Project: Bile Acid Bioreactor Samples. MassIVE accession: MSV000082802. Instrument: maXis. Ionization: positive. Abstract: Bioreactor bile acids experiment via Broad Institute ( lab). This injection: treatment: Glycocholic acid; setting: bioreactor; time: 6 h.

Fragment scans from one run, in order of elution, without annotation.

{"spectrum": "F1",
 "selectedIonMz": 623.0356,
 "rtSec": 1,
 "peaks": [[125.9908, 3], [287.9480, 4], [289.9438, 5], [329.9572, 4], [331.9539, 10], [351.9600, 7], [352.9451, 4], [353.9568, 5], [393.9711, 19], [395.9680, 5], [413.9772, 12], [415.9712, 13], [455.9883, 19], [457.9809, 6], [475.9951, 21], [477.9890, 36], [478.9813, 4], [540.0058, 90], [541.0063, 10], [558.0159, 33], [559.0206, 4], [623.0317, 100]]}

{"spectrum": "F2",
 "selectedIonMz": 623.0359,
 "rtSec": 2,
 "peaks": [[269.9386, 5], [287.9466, 4], [289.9417, 5], [311.9463, 4], [331.9536, 8], [351.9601, 6], [353.9553, 4], [393.9705, 19], [395.9678, 4], [413.9760, 14], [415.9738, 14], [455.9892, 15], [457.9806, 5], [475.9944, 19], [477.9891, 39], [478.9819, 4], [540.0060, 94], [541.0074, 12], [558.0168, 29], [623.0322, 100]]}

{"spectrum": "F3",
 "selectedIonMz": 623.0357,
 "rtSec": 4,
 "peaks": [[125.9920, 5], [289.9448, 6], [291.9391, 4], [331.9541, 10], [333.9510, 4], [351.9619, 7], [353.9559, 4], [393.9698, 21], [413.9765, 13], [415.9737, 14], [455.9880, 17], [457.9837, 6], [475.9943, 17], [477.9887, 35], [478.9869, 5], [540.0064, 94], [541.0083, 11], [558.0161, 35], [559.0231, 4], [623.0313, 100]]}

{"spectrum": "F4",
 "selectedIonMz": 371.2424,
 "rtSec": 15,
 "peaks": [[118.0860, 40], [125.0710, 5], [140.0669, 10], [166.1340, 5], [167.1174, 15], [194.1293, 28], [195.1128, 100], [196.1166, 12], [220.1067, 5], [237.1349, 4], [254.1601, 66], [255.1634, 10], [257.1039, 3]]}

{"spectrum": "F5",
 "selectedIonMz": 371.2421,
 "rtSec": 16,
 "peaks": [[118.0866, 53], [125.0707, 6], [140.0688, 19], [166.1373, 5], [167.1181, 13], [194.1279, 38], [195.1125, 100], [196.1153, 9], [237.1346, 7], [254.1608, 67], [255.1668, 11]]}

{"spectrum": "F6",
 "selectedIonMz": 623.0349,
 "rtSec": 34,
 "peaks": [[125.9907, 4], [269.9390, 4], [289.9411, 4], [329.9582, 4], [331.9533, 10], [333.9503, 4], [351.9588, 7], [353.9561, 5], [393.9713, 22], [395.9668, 4], [413.9763, 12], [415.9728, 13], [455.9861, 19], [457.9855, 6], [475.9934, 18], [477.9888, 40], [478.9912, 5], [540.0059, 100], [541.0111, 12], [558.0183, 34], [623.0323, 98]]}

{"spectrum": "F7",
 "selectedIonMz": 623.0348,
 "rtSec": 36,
 "peaks": [[289.9427, 6], [291.9376, 4], [331.9568, 8], [351.9597, 5], [393.9704, 19], [395.9685, 5], [413.9768, 13], [415.9733, 13], [455.9879, 19], [457.9836, 5], [475.9934, 20], [477.9895, 39], [478.9950, 4], [540.0064, 92], [541.0092, 12], [558.0151, 28], [623.0314, 100]]}

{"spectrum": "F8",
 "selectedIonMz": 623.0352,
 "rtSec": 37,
 "peaks": [[289.9435, 4], [331.9536, 9], [351.9585, 5], [353.9566, 5], [393.9719, 16], [413.9773, 10], [415.9742, 13], [455.9887, 13], [457.9820, 5], [475.9931, 18], [477.9896, 33], [478.9866, 5], [540.0065, 92], [541.0098, 11], [558.0170, 27], [559.0213, 5], [623.0329, 100]]}

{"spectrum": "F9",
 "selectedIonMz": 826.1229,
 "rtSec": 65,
 "peaks": [[147.0674, 3], [159.0893, 4], [187.1113, 3], [188.0713, 66], [189.0726, 14], [205.0977, 22], [450.2103, 4], [622.0306, 100], [623.0330, 14]]}

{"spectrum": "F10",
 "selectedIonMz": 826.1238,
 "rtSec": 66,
 "peaks": [[188.0712, 56], [189.0761, 6], [205.0977, 29], [206.0986, 4], [496.1897, 3], [622.0286, 100], [623.0355, 17], [624.0319, 5]]}

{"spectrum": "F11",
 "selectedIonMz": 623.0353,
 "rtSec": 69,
 "peaks": [[125.9911, 4], [289.9407, 4], [291.9390, 4], [331.9538, 10], [351.9586, 8], [353.9556, 5], [393.9694, 21], [395.9652, 4], [413.9767, 13], [415.9736, 13], [455.9867, 23], [457.9856, 5], [475.9950, 24], [477.9901, 37], [540.0055, 98], [541.0103, 13], [558.0173, 29], [623.0319, 100]]}

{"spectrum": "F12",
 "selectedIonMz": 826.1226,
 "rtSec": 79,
 "peaks": [[188.0704, 58], [189.0743, 12], [205.0969, 29], [622.0304, 100], [623.0369, 12]]}

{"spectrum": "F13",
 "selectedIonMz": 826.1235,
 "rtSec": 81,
 "peaks": [[188.0713, 56], [189.0732, 6], [205.0968, 22], [622.0300, 100], [623.0290, 13], [624.0372, 3]]}

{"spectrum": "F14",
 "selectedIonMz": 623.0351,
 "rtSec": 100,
 "peaks": [[125.9908, 4], [289.9440, 5], [290.9282, 4], [329.9554, 5], [331.9543, 8], [351.9617, 8], [353.9577, 5], [373.9642, 4], [393.9701, 24], [395.9669, 4], [413.9773, 14], [415.9751, 12], [455.9872, 20], [457.9835, 7], [475.9935, 22], [477.9900, 40], [478.9897, 6], [540.0054, 100], [541.0085, 8], [558.0184, 33], [623.0325, 97]]}

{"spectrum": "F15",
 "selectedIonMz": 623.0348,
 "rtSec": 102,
 "peaks": [[289.9452, 6], [290.9271, 4], [291.9395, 4], [329.9583, 4], [331.9541, 9], [333.9487, 4], [351.9594, 8], [353.9556, 5], [393.9709, 19], [395.9645, 5], [413.9760, 14], [415.9723, 16], [455.9871, 17], [457.9817, 6], [475.9924, 20], [477.9891, 35], [478.9956, 5], [540.0057, 100], [541.0101, 11], [558.0160, 31], [559.0226, 4], [623.0325, 95]]}

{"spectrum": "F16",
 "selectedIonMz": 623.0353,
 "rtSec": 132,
 "peaks": [[287.9467, 5], [289.9429, 7], [290.9308, 4], [291.9364, 5], [331.9529, 9], [333.9488, 4], [351.9595, 6], [353.9580, 4], [393.9701, 20], [395.9641, 4], [413.9747, 12], [415.9698, 15], [455.9872, 19], [457.9807, 5], [475.9937, 17], [477.9894, 39], [478.9897, 7], [540.0065, 100], [541.0093, 10], [558.0157, 34], [559.0154, 5], [623.0329, 100]]}

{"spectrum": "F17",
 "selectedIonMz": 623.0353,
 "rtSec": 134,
 "peaks": [[289.9459, 5], [331.9550, 6], [351.9618, 6], [353.9568, 4], [393.9688, 17], [395.9663, 4], [413.9759, 12], [415.9717, 13], [455.9857, 19], [457.9893, 6], [475.9952, 23], [477.9908, 30], [478.9893, 5], [540.0061, 92], [541.0108, 11], [558.0169, 28], [623.0316, 100]]}

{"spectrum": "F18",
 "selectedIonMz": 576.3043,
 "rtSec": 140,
 "peaks": [[110.0696, 23], [120.0797, 21], [203.1050, 12], [204.1003, 10], [213.1222, 36], [217.1283, 41], [218.1198, 12], [226.1149, 13], [234.1117, 7], [235.1202, 13], [244.1249, 10], [245.1304, 46], [249.0958, 7], [266.1233, 31], [312.1880, 9], [314.1715, 100], [315.1730, 26], [331.1660, 23], [428.2112, 46], [504.2617, 8], [545.2991, 8], [573.3186, 22]]}

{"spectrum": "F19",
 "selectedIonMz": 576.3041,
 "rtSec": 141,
 "peaks": [[203.1030, 9], [213.1189, 13], [217.1190, 24], [218.1409, 6], [226.1173, 10], [234.1078, 6], [235.1159, 8], [244.1284, 6], [245.1253, 27], [266.1263, 21], [312.1576, 5], [314.1705, 100], [315.1694, 18], [331.1633, 23], [350.2067, 9], [363.1779, 7], [428.2196, 16], [429.2219, 14], [477.2614, 6], [491.2386, 6], [573.3165, 8], [574.3160, 6]]}

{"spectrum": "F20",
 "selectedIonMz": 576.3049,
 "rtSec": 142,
 "peaks": [[213.1247, 4], [217.1190, 27], [235.1193, 6], [245.1264, 7], [266.1269, 14], [267.1273, 4], [314.1705, 100], [315.1768, 19], [331.1624, 4], [363.1778, 5], [419.7216, 5], [428.2153, 5], [500.2360, 4], [573.3132, 7], [576.2975, 5]]}

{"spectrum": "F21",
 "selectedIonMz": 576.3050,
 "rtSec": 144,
 "peaks": [[217.1199, 17], [235.1181, 6], [245.1266, 9], [249.0984, 5], [266.1249, 14], [314.1714, 100], [315.1754, 18], [331.1610, 3], [363.1761, 12], [428.2170, 4], [500.2354, 6], [573.3169, 7]]}

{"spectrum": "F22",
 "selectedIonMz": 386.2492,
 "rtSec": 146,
 "peaks": [[84.0432, 18], [101.0697, 9], [110.0715, 100], [155.0925, 49], [166.0623, 13], [181.1001, 6], [183.1493, 48], [191.0803, 8], [197.1305, 8], [202.1094, 10], [207.1237, 26], [211.1445, 17], [217.1204, 12], [221.1044, 7], [235.1177, 19], [236.1219, 8], [249.0964, 13], [266.1241, 45], [286.1748, 20], [300.1454, 11], [345.1712, 9], [363.1805, 10]]}

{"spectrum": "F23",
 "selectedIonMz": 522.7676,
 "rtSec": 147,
 "peaks": [[86.0978, 12], [131.1202, 9], [148.0605, 17], [157.0960, 8], [185.0921, 21], [208.0952, 5], [214.1507, 5], [235.0944, 28], [236.0971, 5], [240.1339, 18], [242.1483, 19], [314.1369, 10], [332.1450, 100], [333.1453, 10], [344.1435, 6], [355.1587, 6], [373.1701, 6], [454.2271, 6], [472.2406, 33], [484.2071, 5], [513.7715, 5], [522.7642, 7]]}

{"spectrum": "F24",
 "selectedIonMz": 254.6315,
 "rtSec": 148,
 "peaks": [[84.0453, 8], [86.0945, 10], [93.0453, 20], [110.0709, 100], [111.0757, 11], [111.1402, 8], [124.1146, 7], [134.0665, 8], [136.0852, 7], [137.9670, 7], [164.0532, 9], [180.1383, 7], [181.1091, 10], [183.1194, 8], [201.0486, 7], [210.0565, 94], [211.0545, 11], [212.0460, 7], [223.1615, 8], [227.1089, 9], [245.1451, 12], [253.0954, 6]]}

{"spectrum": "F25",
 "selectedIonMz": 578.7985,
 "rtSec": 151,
 "peaks": [[199.1081, 6], [203.1066, 7], [215.1369, 10], [217.1188, 100], [218.1256, 12], [226.1196, 7], [229.1567, 7], [231.0962, 5], [244.1276, 8], [245.1248, 7], [267.1383, 6], [314.1683, 43], [315.1751, 6], [331.1743, 5], [354.1673, 5], [358.1863, 5], [363.1768, 6], [376.1902, 15], [524.3101, 5], [576.2784, 8], [577.2681, 7], [578.7980, 12]]}

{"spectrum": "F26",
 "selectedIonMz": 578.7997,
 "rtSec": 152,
 "peaks": [[86.0969, 4], [215.1400, 5], [217.1184, 100], [218.1241, 9], [219.1226, 4], [226.1188, 6], [229.1531, 10], [241.0842, 4], [245.1300, 8], [314.1711, 31], [315.1742, 6], [331.1563, 4], [332.1374, 5], [354.1734, 8], [428.2149, 8], [429.2239, 6], [469.2133, 5], [575.2786, 5], [576.2935, 4], [577.2495, 4], [577.2927, 4], [578.7936, 14]]}

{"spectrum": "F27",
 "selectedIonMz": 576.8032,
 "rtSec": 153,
 "peaks": [[120.0817, 4], [155.0974, 4], [158.1130, 4], [199.1126, 6], [217.0882, 4], [217.1199, 100], [218.1195, 10], [226.1194, 4], [244.1231, 5], [245.1277, 22], [266.1270, 7], [288.1863, 5], [296.1605, 4], [314.1735, 36], [315.1790, 5], [331.1630, 12], [332.1589, 4], [401.2394, 5], [428.2148, 18], [573.3137, 6], [575.2830, 26], [576.8116, 7]]}

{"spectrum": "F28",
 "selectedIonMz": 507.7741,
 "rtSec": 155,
 "peaks": [[84.0442, 14], [102.0538, 16], [110.0706, 27], [133.0651, 12], [195.1157, 13], [201.1192, 12], [215.1378, 13], [217.0846, 15], [217.1184, 71], [227.1178, 25], [235.1186, 15], [244.1648, 18], [252.1400, 11], [266.1242, 48], [296.1638, 12], [314.1693, 100], [315.1694, 16], [391.7009, 12], [474.2114, 24], [475.2221, 12], [476.2662, 11], [476.2870, 12]]}

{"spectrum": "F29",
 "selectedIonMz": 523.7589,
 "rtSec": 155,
 "peaks": [[84.0794, 8], [129.1021, 10], [157.0651, 5], [198.0862, 6], [199.1121, 8], [211.1436, 14], [213.0893, 7], [213.1207, 9], [217.1197, 100], [218.1190, 14], [225.0990, 5], [244.1288, 19], [245.1101, 6], [284.1696, 6], [314.1702, 87], [315.1695, 15], [316.1791, 5], [355.1630, 7], [357.1734, 6], [474.2258, 6], [490.2984, 5], [496.2380, 6]]}

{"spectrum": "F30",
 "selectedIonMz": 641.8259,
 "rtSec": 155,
 "peaks": [[84.0440, 3], [130.0660, 3], [195.1205, 4], [217.1193, 15], [218.1194, 5], [226.1167, 3], [244.1261, 4], [252.0740, 3], [269.1088, 10], [296.1606, 7], [314.1700, 100], [315.1712, 6], [363.1702, 4], [397.1668, 9], [485.7347, 3], [641.8179, 7]]}

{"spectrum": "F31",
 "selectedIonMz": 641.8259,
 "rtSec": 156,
 "peaks": [[166.0627, 3], [211.1469, 4], [213.1233, 3], [215.1462, 4], [217.1177, 13], [244.1282, 6], [269.1064, 20], [314.1712, 100], [315.1768, 12], [332.1404, 4], [335.1836, 3], [363.1788, 6], [397.1639, 6], [573.3088, 9], [641.8224, 11]]}

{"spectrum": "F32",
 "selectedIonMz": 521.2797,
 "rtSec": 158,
 "peaks": [[86.0985, 6], [102.0541, 7], [129.1029, 19], [133.0605, 13], [167.0832, 7], [201.1212, 30], [217.1184, 100], [218.1211, 13], [227.1027, 9], [229.1207, 34], [244.0910, 7], [244.1368, 6], [245.1139, 59], [246.1143, 7], [275.1395, 5], [314.1714, 24], [326.1753, 6], [358.1516, 7], [376.1471, 8], [443.2064, 12], [467.2464, 6], [487.2124, 10]]}

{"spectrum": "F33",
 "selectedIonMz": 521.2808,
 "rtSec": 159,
 "peaks": [[84.0802, 5], [129.0671, 5], [129.1037, 7], [133.0635, 7], [183.1550, 4], [199.1067, 8], [201.1254, 16], [217.1184, 100], [218.1205, 11], [229.1176, 14], [231.1223, 3], [242.1886, 5], [244.0949, 10], [244.1263, 5], [245.1134, 25], [246.1142, 6], [314.1735, 9], [356.1512, 3], [358.1596, 6], [427.2546, 4], [443.2139, 5], [490.2802, 3]]}

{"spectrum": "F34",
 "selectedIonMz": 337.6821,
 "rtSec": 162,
 "peaks": [[83.0609, 8], [110.0726, 9], [120.0797, 11], [126.0929, 8], [130.0499, 32], [136.0757, 25], [143.1174, 58], [144.1208, 10], [147.0764, 90], [147.1128, 10], [169.0979, 6], [169.1336, 8], [171.1136, 15], [197.1264, 7], [198.1239, 10], [227.1043, 27], [233.1272, 59], [234.1311, 10], [244.1303, 100], [245.1298, 14], [261.1248, 23], [332.1524, 7]]}

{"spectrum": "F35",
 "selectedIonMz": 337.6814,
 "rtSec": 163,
 "peaks": [[84.0444, 6], [86.0961, 3], [110.0690, 4], [129.0997, 4], [130.0499, 16], [136.0752, 22], [143.1171, 54], [144.1221, 4], [147.0769, 59], [169.1032, 3], [171.1127, 6], [198.1244, 3], [227.1013, 16], [228.1077, 4], [233.1279, 37], [234.1285, 9], [244.1285, 100], [245.1283, 12], [261.1228, 10], [262.1339, 3]]}

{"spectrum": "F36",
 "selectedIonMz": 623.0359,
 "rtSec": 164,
 "peaks": [[289.9395, 5], [331.9541, 8], [351.9582, 6], [393.9703, 18], [395.9623, 4], [413.9786, 11], [415.9756, 9], [455.9874, 15], [457.9852, 6], [475.9915, 14], [477.9866, 32], [540.0056, 85], [541.0056, 10], [558.0166, 31], [623.0309, 100]]}

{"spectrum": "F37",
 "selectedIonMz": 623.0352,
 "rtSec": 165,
 "peaks": [[289.9426, 6], [291.9393, 4], [331.9539, 10], [351.9603, 9], [353.9545, 8], [373.9672, 4], [393.9690, 18], [395.9637, 4], [413.9775, 8], [415.9724, 13], [455.9868, 20], [457.9825, 5], [475.9940, 24], [477.9894, 36], [540.0062, 100], [541.0110, 13], [558.0173, 25], [623.0305, 94]]}

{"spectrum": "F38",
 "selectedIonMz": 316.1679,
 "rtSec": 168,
 "peaks": [[84.0442, 7], [84.0826, 6], [112.0866, 12], [115.0847, 5], [120.0823, 9], [129.1011, 17], [130.0504, 4], [157.1083, 5], [183.1252, 15], [195.0782, 6], [200.1493, 19], [213.0889, 17], [222.1223, 4], [227.1132, 9], [229.1537, 5], [240.1355, 12], [241.1326, 5], [255.1107, 11], [256.1111, 5], [258.1580, 4], [272.1359, 100], [273.1397, 12]]}

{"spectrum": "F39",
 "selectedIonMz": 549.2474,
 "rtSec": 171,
 "peaks": [[101.0715, 3], [147.0776, 6], [183.1485, 9], [211.1426, 12], [215.1367, 4], [229.1539, 54], [230.1543, 6], [241.0796, 7], [244.0949, 5], [244.1281, 100], [258.1082, 4], [261.1228, 3], [310.2116, 5], [340.1313, 3], [343.1940, 5], [355.1242, 3], [369.1396, 7], [463.2517, 6], [475.2494, 3], [484.1708, 4], [500.2076, 4]]}

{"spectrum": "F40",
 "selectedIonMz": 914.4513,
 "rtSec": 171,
 "peaks": [[129.1009, 3], [171.1015, 4], [229.1550, 8], [247.1297, 4], [330.2059, 5], [344.1797, 5], [355.1604, 6], [428.2090, 4], [456.2032, 5], [517.2541, 3], [554.3268, 3], [569.2628, 4], [585.2499, 15], [586.2595, 4], [670.3446, 14], [680.3192, 8], [681.3298, 4], [698.3353, 54], [699.3337, 23], [700.3370, 6], [702.8887, 4], [914.4405, 100]]}

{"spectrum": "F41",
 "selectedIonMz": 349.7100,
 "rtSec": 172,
 "peaks": [[86.0958, 12], [116.0685, 13], [120.0687, 9], [130.0456, 14], [143.1186, 44], [147.0770, 9], [153.1028, 13], [155.0899, 12], [169.1418, 9], [171.1097, 11], [183.1497, 100], [184.1525, 21], [199.1081, 15], [211.1445, 27], [215.1403, 16], [216.1423, 9], [217.1156, 43], [218.1232, 10], [244.1653, 18], [268.1686, 12], [312.1897, 10], [313.1908, 10]]}

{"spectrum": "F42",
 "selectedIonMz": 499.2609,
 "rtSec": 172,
 "peaks": [[110.0711, 6], [126.0519, 5], [156.0797, 4], [199.1065, 13], [217.1185, 100], [218.1198, 10], [230.1124, 8], [259.0930, 6], [266.1229, 13], [296.1582, 13], [314.1707, 83], [315.1744, 25], [318.1497, 8], [328.6763, 5], [339.2104, 4], [346.1486, 17], [347.1534, 5], [363.1779, 18], [364.1818, 7], [446.2127, 20], [474.2093, 75], [475.2145, 13]]}

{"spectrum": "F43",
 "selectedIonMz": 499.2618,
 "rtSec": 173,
 "peaks": [[110.0699, 5], [126.0562, 4], [187.1056, 4], [191.0817, 5], [195.1115, 8], [199.1075, 4], [209.0938, 4], [217.1189, 82], [218.1248, 6], [266.1248, 7], [284.1238, 4], [296.1601, 13], [314.1710, 100], [315.1722, 13], [328.6806, 5], [346.1513, 20], [363.1813, 16], [364.1809, 5], [446.2134, 13], [474.2096, 65], [475.2143, 17], [476.2659, 3]]}

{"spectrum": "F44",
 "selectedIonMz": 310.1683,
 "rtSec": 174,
 "peaks": [[84.0812, 12], [104.0529, 20], [105.0535, 4], [105.0672, 5], [110.0723, 4], [116.0709, 5], [120.0815, 19], [129.1032, 27], [130.0640, 4], [130.0855, 21], [147.1133, 36], [181.0979, 5], [206.1006, 7], [209.1270, 4], [217.1344, 40], [218.1351, 8], [226.1536, 12], [244.1667, 100], [245.1286, 11], [245.1738, 9], [246.1350, 5], [300.1698, 9]]}

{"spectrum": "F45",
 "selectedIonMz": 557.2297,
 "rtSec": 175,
 "peaks": [[173.1273, 52], [174.1287, 8], [183.1501, 7], [201.1251, 17], [203.1109, 4], [211.1500, 5], [217.1133, 4], [229.1183, 4], [229.1478, 4], [230.1179, 8], [244.1286, 15], [245.1140, 100], [246.1192, 9], [247.0710, 6], [283.1415, 8], [302.0791, 5], [311.1405, 5], [316.1514, 5], [357.2232, 5], [376.1210, 4], [408.1876, 5], [528.1721, 6]]}

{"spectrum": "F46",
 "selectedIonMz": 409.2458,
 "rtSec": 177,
 "peaks": [[83.0600, 12], [110.0695, 5], [136.0816, 5], [139.1233, 100], [144.0805, 6], [152.0853, 6], [153.1025, 26], [167.1177, 25], [169.1342, 20], [170.1353, 7], [181.0948, 9], [195.1134, 21], [197.1241, 6], [198.1145, 8], [211.1446, 7], [215.1386, 20], [216.1239, 7], [230.1382, 7], [298.1823, 11], [311.2021, 7], [312.1963, 6], [337.1602, 6]]}

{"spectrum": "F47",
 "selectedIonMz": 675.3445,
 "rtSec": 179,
 "peaks": [[147.0773, 9], [169.1340, 21], [197.1275, 31], [198.1297, 9], [203.0998, 11], [217.1190, 22], [227.1036, 33], [230.1122, 26], [235.1128, 14], [244.1282, 100], [245.1320, 19], [314.1687, 16], [326.1387, 10], [326.1705, 31], [327.1745, 19], [332.1603, 12], [397.2070, 15], [428.2130, 10], [431.2275, 10], [441.2342, 26], [504.2461, 18], [527.2825, 17]]}

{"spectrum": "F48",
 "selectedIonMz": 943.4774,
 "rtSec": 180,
 "peaks": [[84.0831, 6], [186.1249, 11], [214.1187, 19], [230.1115, 24], [284.1222, 30], [311.1773, 6], [369.2180, 10], [397.2079, 42], [496.2832, 9], [497.2298, 14], [528.3154, 6], [592.3013, 6], [610.3184, 16], [625.3190, 22], [626.3242, 7], [709.3871, 21], [710.4048, 8], [730.3624, 100], [731.3588, 27], [838.4264, 12], [839.4250, 10], [943.4727, 79]]}

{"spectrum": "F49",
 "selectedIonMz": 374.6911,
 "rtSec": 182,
 "peaks": [[84.0455, 3], [102.0539, 5], [104.0529, 9], [120.0801, 5], [122.0605, 5], [129.1028, 14], [130.0856, 9], [140.0693, 6], [147.1134, 27], [167.0815, 82], [168.0841, 7], [185.0923, 41], [188.0744, 5], [215.0853, 4], [217.1336, 29], [218.1357, 5], [226.1534, 16], [233.0962, 17], [244.1657, 100], [245.1281, 13], [245.1697, 11]]}

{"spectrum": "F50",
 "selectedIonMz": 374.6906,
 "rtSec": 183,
 "peaks": [[84.0805, 6], [102.0545, 3], [104.0532, 4], [120.0794, 6], [129.1022, 14], [130.0854, 8], [139.0857, 3], [147.1143, 21], [167.0815, 77], [168.0832, 8], [185.0919, 47], [186.0952, 6], [209.1293, 3], [215.0854, 4], [217.1333, 44], [218.1359, 4], [226.1549, 23], [227.1503, 3], [233.0946, 15], [244.1654, 100], [245.1295, 12], [245.1684, 14]]}

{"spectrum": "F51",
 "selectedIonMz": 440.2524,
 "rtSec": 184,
 "peaks": [[110.0709, 31], [130.0511, 31], [131.0520, 11], [136.0790, 9], [141.1026, 15], [142.1230, 14], [147.0773, 46], [169.0934, 16], [169.1335, 28], [186.1247, 16], [197.1263, 11], [199.1470, 23], [244.1295, 100], [245.1285, 9], [263.1191, 10], [269.1102, 10], [270.1111, 10], [333.1800, 9], [334.1324, 11], [343.1994, 10], [424.0999, 10], [437.1960, 16]]}

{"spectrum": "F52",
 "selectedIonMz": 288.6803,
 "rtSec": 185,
 "peaks": [[107.0575, 4], [110.0720, 100], [111.0721, 8], [116.0704, 16], [132.0155, 4], [138.0686, 4], [170.0650, 7], [178.1356, 39], [179.1353, 10], [183.1489, 6], [198.0623, 11], [206.1269, 10], [223.1548, 66], [224.1542, 9], [233.1397, 4], [251.1487, 20], [271.1113, 3]]}

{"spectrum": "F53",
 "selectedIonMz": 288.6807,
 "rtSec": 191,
 "peaks": [[86.0949, 4], [95.0595, 4], [110.0713, 100], [111.0738, 12], [116.0704, 32], [138.0648, 7], [178.1339, 54], [179.1366, 7], [206.1306, 5], [223.1549, 56], [224.1585, 9], [251.1503, 20]]}

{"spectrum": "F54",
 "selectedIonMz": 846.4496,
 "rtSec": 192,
 "peaks": [[229.1523, 11], [230.1137, 100], [245.1177, 7], [316.1924, 9], [329.1805, 11], [369.1742, 7], [464.2336, 14], [465.2396, 7], [482.2505, 8], [500.2565, 8], [527.2719, 9], [533.2950, 37], [534.3047, 7], [545.3027, 10], [563.3062, 33], [564.3152, 19], [581.3248, 7], [599.3262, 18], [617.3323, 8], [792.3995, 10], [828.4282, 12], [829.4315, 7]]}

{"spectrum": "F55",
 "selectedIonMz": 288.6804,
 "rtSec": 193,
 "peaks": [[95.0601, 4], [110.0716, 100], [111.0752, 8], [116.0706, 22], [138.0659, 5], [178.1340, 45], [179.1373, 5], [183.1484, 3], [206.1287, 5], [223.1556, 52], [224.1570, 7], [251.1509, 19]]}

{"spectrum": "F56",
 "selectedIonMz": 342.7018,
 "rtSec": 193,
 "peaks": [[86.0966, 14], [102.0548, 4], [133.0600, 5], [183.1475, 5], [185.1634, 5], [197.1286, 7], [211.1431, 3], [213.0873, 29], [215.1390, 85], [216.1434, 6], [230.1133, 18], [231.1180, 3], [243.1342, 100], [244.1366, 11], [314.2081, 4]]}

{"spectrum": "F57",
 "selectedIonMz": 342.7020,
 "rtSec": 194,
 "peaks": [[86.0970, 13], [102.0574, 4], [133.0604, 13], [142.1200, 4], [152.1095, 4], [170.1175, 5], [183.1492, 5], [185.1659, 9], [197.1306, 7], [211.1387, 6], [213.0878, 32], [214.0904, 7], [215.1385, 99], [216.1424, 6], [230.1140, 19], [231.1126, 3], [243.1338, 100], [244.1380, 15], [245.1378, 4], [314.2054, 3]]}

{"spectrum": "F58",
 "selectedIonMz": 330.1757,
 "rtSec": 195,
 "peaks": [[84.0425, 7], [103.0541, 7], [110.0689, 8], [120.0807, 18], [130.0501, 13], [138.0718, 9], [141.1029, 15], [143.1182, 31], [148.0611, 9], [169.0945, 21], [169.1320, 9], [171.1100, 22], [201.1276, 7], [217.1320, 100], [218.1388, 21], [225.0954, 10], [227.1006, 12], [228.1070, 7], [233.1393, 7], [245.1181, 79], [246.1149, 11], [268.1669, 20]]}

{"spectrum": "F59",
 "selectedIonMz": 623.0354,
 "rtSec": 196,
 "peaks": [[125.9922, 4], [289.9407, 4], [331.9528, 8], [351.9596, 6], [393.9685, 18], [413.9763, 10], [415.9737, 16], [455.9875, 15], [457.9813, 5], [475.9939, 19], [477.9904, 31], [540.0064, 94], [541.0078, 11], [558.0178, 27], [623.0337, 100]]}

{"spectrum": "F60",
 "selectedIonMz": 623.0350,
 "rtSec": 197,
 "peaks": [[212.1027, 4], [229.1533, 4], [289.9449, 7], [290.9277, 3], [331.9581, 6], [351.9588, 7], [353.9546, 5], [373.9643, 5], [393.9729, 13], [395.9629, 4], [413.9758, 11], [415.9713, 15], [455.9880, 17], [457.9807, 6], [475.9962, 18], [477.9893, 32], [478.9858, 3], [540.0042, 80], [541.0093, 9], [558.0159, 21], [559.0161, 3], [623.0306, 100]]}

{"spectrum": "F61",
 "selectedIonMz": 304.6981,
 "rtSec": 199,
 "peaks": [[89.0553, 3], [100.0221, 17], [103.0561, 3], [105.0014, 16], [133.0869, 8], [136.0813, 5], [137.0957, 4], [138.0726, 3], [146.0261, 100], [146.0950, 5], [147.0298, 7], [159.0883, 3], [225.0243, 4], [249.1898, 5], [259.1048, 7], [277.1603, 3], [286.0416, 4]]}

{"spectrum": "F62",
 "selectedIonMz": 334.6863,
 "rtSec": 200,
 "peaks": [[86.0959, 8], [125.0711, 7], [141.1013, 14], [142.0878, 4], [142.1059, 4], [156.1022, 34], [166.0888, 4], [167.0817, 34], [183.1488, 8], [184.1090, 30], [195.0763, 21], [201.1230, 100], [202.1292, 7], [212.1029, 40], [213.1046, 6], [229.1190, 6], [229.1538, 50], [239.1356, 7], [263.1392, 5], [264.1382, 3], [267.1295, 4], [309.1469, 10]]}

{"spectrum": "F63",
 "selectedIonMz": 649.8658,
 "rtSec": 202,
 "peaks": [[89.0595, 14], [131.0701, 11], [133.0859, 80], [175.0965, 10], [177.1125, 91], [219.1206, 7], [221.1378, 34], [230.1128, 54], [231.1145, 7], [244.1298, 7], [265.1653, 14], [283.1794, 9], [309.1885, 11], [323.1734, 9], [331.1598, 6], [353.2184, 17], [397.2421, 10], [428.2161, 29], [429.2162, 6], [441.2696, 7], [635.3824, 100], [636.3898, 16]]}
